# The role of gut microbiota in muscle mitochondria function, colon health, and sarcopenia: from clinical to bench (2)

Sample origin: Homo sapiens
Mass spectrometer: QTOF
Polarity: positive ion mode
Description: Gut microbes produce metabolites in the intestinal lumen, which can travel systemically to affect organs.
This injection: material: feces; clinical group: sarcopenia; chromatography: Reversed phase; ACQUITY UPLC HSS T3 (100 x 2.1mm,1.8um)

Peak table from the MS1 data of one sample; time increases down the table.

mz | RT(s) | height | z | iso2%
654.884 | 42 | 6.6e2 | - | -
400.920 | 42 | 6.4e2 | - | -
530.845 | 42 | 6.3e2 | - | -
84.911 | 42 | 4.4e2 | - | -
613.825 | 42 | 4.1e2 | - | -
432.868 | 42 | 3.8e2 | - | -
574.880 | 42 | 3.8e2 | - | -
752.859 | 42 | 3.7e2 | - | -
223.024 | 43 | 1.9e3 | - | -
626.823 | 43 | 1.2e3 | - | -
572.882 | 43 | 8.8e2 | - | -
670.860 | 43 | 3.5e2 | - | -
418.977 | 43 | 3.4e2 | - | -
212.842 | 43 | 8.6e2 | - | -
476.903 | 43 | 4.5e2 | - | -
165.966 | 44 | 1.3e3 | - | -
261.927 | 44 | 6.2e2 | - | -
114.893 | 45 | 1.1e3 | - | -
223.973 | 45 | 4.7e2 | - | -
200.068 | 45 | 8.3e2 | - | -
252.015 | 45 | 6.3e2 | - | -
245.954 | 45 | 3.5e2 | - | -
197.990 | 46 | 5.2e2 | - | -
572.881 | 46 | 4.7e2 | - | -
512.873 | 47 | 1.7e3 | - | -
218.943 | 47 | 1.6e3 | - | -
610.849 | 47 | 1.3e3 | - | -
528.846 | 47 | 1.0e3 | - | -
594.875 | 47 | 1.0e3 | - | -
626.823 | 47 | 9.4e2 | - | -
496.898 | 47 | 8.4e2 | - | -
514.871 | 47 | 5.5e2 | - | -
430.870 | 47 | 5.0e2 | - | -
138.939 | 48 | 1.5e3 | - | -
207.207 | 48 | 7.9e2 | - | -
189.978 | 48 | 7.6e2 | - | -
191.982 | 48 | 1.9e3 | - | -
268.231 | 49 | 1.6e3 | - | -
132.138 | 49 | 9.4e2 | - | -
140.995 | 49 | 8.5e2 | - | -
107.126 | 49 | 7.6e2 | - | -
201.159 | 49 | 6.5e2 | - | -
176.010 | 49 | 1.9e3 | - | -
123.092 | 49 | 1.5e3 | - | -
193.997 | 49 | 1.4e3 | - | -
162.148 | 49 | 7.6e2 | - | -
153.102 | 49 | 7.3e2 | - | -
176.165 | 49 | 6.8e2 | - | -
116.071 | 50 | 1.8e3 | - | -
213.123 | 50 | 1.6e3 | - | -
84.045 | 50 | 1.1e3 | - | -
176.128 | 50 | 1.0e3 | - | -
148.060 | 50 | 1.0e3 | - | -
183.112 | 50 | 9.5e2 | - | -
94.065 | 50 | 8.7e2 | - | -
117.055 | 50 | 7.6e2 | - | -
122.072 | 50 | 6.1e2 | - | -
132.077 | 50 | 5.9e2 | - | -
102.055 | 50 | 5.6e2 | - | -
265.111 | 50 | 5.4e2 | - | -
154.085 | 50 | 5.4e2 | - | -
257.150 | 50 | 5.2e2 | - | -
135.091 | 50 | 5.1e2 | - | -
123.055 | 50 | 3.6e2 | - | -
308.226 | 50 | 1.7e3 | - | -
70.066 | 50 | 1.6e3 | - | -
137.071 | 50 | 1.5e3 | - | -
101.060 | 50 | 1.5e3 | - | -
227.138 | 50 | 1.5e3 | - | -
100.076 | 50 | 1.2e3 | - | -
95.061 | 50 | 1.2e3 | - | -
87.044 | 50 | 1.1e3 | - | -
203.141 | 50 | 9.9e2 | - | -
149.107 | 50 | 9.3e2 | - | -
246.108 | 50 | 8.7e2 | - | -
162.112 | 50 | 8.7e2 | - | -
137.107 | 50 | 8.2e2 | - | -
197.128 | 50 | 7.9e2 | - | -
187.180 | 50 | 7.9e2 | - | -
167.118 | 50 | 7.6e2 | - | -
273.109 | 50 | 7.4e2 | - | -
243.134 | 50 | 7.2e2 | - | -
246.181 | 50 | 5.7e2 | - | -
252.171 | 50 | 5.6e2 | - | -
128.107 | 50 | 5.3e2 | - | -
187.144 | 50 | 5.2e2 | - | -
189.123 | 50 | 5.2e2 | - | -
124.039 | 50 | 4.9e2 | - | -
85.029 | 50 | 4.4e2 | - | -
439.121 | 51 | 1.9e3 | - | -
245.186 | 51 | 1.8e3 | - | -
186.087 | 51 | 1.3e3 | - | -
103.040 | 51 | 1.3e3 | - | -
241.155 | 51 | 7.4e2 | - | -
239.139 | 51 | 7.0e2 | - | -
204.134 | 51 | 9.5e2 | - | -
244.058 | 51 | 3.1e2 | - | -
351.105 | 52 | 8.2e2 | - | -
198.089 | 52 | 7.1e2 | - | -
277.069 | 52 | 5.8e2 | - | -
